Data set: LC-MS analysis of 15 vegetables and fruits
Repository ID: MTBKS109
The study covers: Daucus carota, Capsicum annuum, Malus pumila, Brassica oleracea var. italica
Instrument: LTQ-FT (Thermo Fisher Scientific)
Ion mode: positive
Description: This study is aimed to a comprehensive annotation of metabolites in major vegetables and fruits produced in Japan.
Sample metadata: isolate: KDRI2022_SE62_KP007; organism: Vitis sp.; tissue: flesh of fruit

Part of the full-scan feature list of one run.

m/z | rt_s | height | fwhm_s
226.128 | 1216 | 3.1e4 | 70
198.097 | 1221 | 4.0e4 | 113
145.049 | 1226 | 5.5e4 | 248
614.740 | 1231 | 6.1e4 | 38
750.205 | 1231 | 4.7e4 | 60
747.088 | 1231 | 4.4e4 | 152
674.481 | 1231 | 2.7e4 | 82
959.674 | 1231 | 2.5e4 | 58
615.793 | 1231 | 2.4e4 | 87
193.034 | 1235 | 3.2e5 | 14
437.971 | 1235 | 1.9e5 | 19
210.060 | 1235 | 1.4e5 | 19
675.750 | 1235 | 7.0e4 | 221
677.021 | 1235 | 6.8e4 | 139
673.221 | 1235 | 6.0e4 | 208
612.646 | 1235 | 3.9e4 | 301
962.245 | 1235 | 3.0e4 | 244
610.566 | 1235 | 2.9e4 | 68
967.418 | 1235 | 2.5e4 | 49
409.018 | 1240 | 1.0e5 | 19
427.015 | 1245 | 2.8e4 | 28
332.133 | 1250 | 8.8e4 | 15
182.081 | 1259 | 2.8e4 | 48
524.197 | 1259 | 2.3e4 | 29
312.164 | 1278 | 3.4e4 | 71
385.091 | 1278 | 3.1e4 | 195
307.082 | 1292 | 2.9e4 | 28
964.823 | 1301 | 2.3e4 | 56
338.144 | 1311 | 3.5e4 | 19
340.196 | 1311 | 2.5e4 | 29
226.128 | 1316 | 3.3e4 | 38
843.095 | 1316 | 2.6e4 | 91
344.090 | 1335 | 3.7e4 | 40
414.044 | 1366 | 3.7e4 | 239
748.643 | 1419 | 2.6e4 | 122
319.160 | 1436 | 7.1e4 | 17
843.098 | 1436 | 3.2e4 | 42
384.222 | 1436 | 2.6e4 | 29
312.165 | 1440 | 7.9e4 | 55
344.134 | 1462 | 2.3e4 | 27
294.154 | 1466 | 7.4e4 | 36
182.081 | 1471 | 1.7e5 | 18
362.143 | 1471 | 3.2e4 | 18
671.962 | 1495 | 3.5e4 | 26
474.216 | 1495 | 2.4e4 | 13
962.243 | 1495 | 2.4e4 | 113
610.566 | 1495 | 2.3e4 | 58
675.750 | 1497 | 5.7e4 | 54
132.102 | 1497 | 5.4e4 | 22
312.165 | 1497 | 5.1e4 | 26
612.646 | 1497 | 4.4e4 | 114
843.097 | 1497 | 4.2e4 | 40
268.103 | 1497 | 3.2e4 | 10
964.824 | 1497 | 3.1e4 | 122
462.196 | 1497 | 2.3e4 | 17
778.297 | 1499 | 6.2e4 | 14
173.128 | 1499 | 4.6e4 | 22
750.203 | 1499 | 4.5e4 | 24
398.201 | 1502 | 3.5e4 | 27
294.154 | 1511 | 8.9e4 | 25
573.152 | 1511 | 7.5e4 | 18
649.217 | 1516 | 1.0e5 | 13
666.243 | 1516 | 4.2e4 | 13
481.106 | 1543 | 3.0e4 | 37
538.126 | 1548 | 2.0e5 | 29
350.107 | 1548 | 3.0e4 | 14
284.133 | 1562 | 3.4e4 | 19
289.089 | 1562 | 2.5e4 | 23
540.142 | 1581 | 4.0e4 | 21
481.105 | 1587 | 9.7e4 | 15
538.126 | 1596 | 8.3e5 | 19
348.129 | 1601 | 5.1e4 | 52
407.152 | 1606 | 7.2e4 | 18
423.125 | 1606 | 6.0e4 | 18
385.170 | 1606 | 6.0e4 | 18
430.227 | 1606 | 4.1e4 | 18
402.196 | 1606 | 2.7e4 | 23
540.142 | 1625 | 1.3e5 | 22
348.130 | 1665 | 6.8e4 | 16
803.188 | 1673 | 3.6e4 | 18
552.142 | 1698 | 3.3e4 | 23
476.188 | 1698 | 2.7e4 | 18
867.209 | 1709 | 2.6e4 | 31
325.112 | 1728 | 2.0e6 | 65
216.123 | 1728 | 8.4e4 | 81
198.097 | 1728 | 3.2e4 | 60
298.062 | 1728 | 2.6e4 | 46
418.170 | 1732 | 1.4e5 | 21
461.104 | 1732 | 2.7e4 | 34
962.242 | 1736 | 3.9e4 | 22
204.086 | 1740 | 4.6e5 | 120
328.138 | 1740 | 2.0e5 | 41
385.091 | 1740 | 1.1e5 | 135
675.749 | 1740 | 9.0e4 | 26
487.164 | 1740 | 6.8e4 | 31
343.123 | 1740 | 5.6e4 | 66
310.128 | 1740 | 2.9e4 | 35
414.044 | 1745 | 9.6e4 | 139
289.091 | 1745 | 8.4e4 | 76
307.102 | 1745 | 5.9e4 | 144
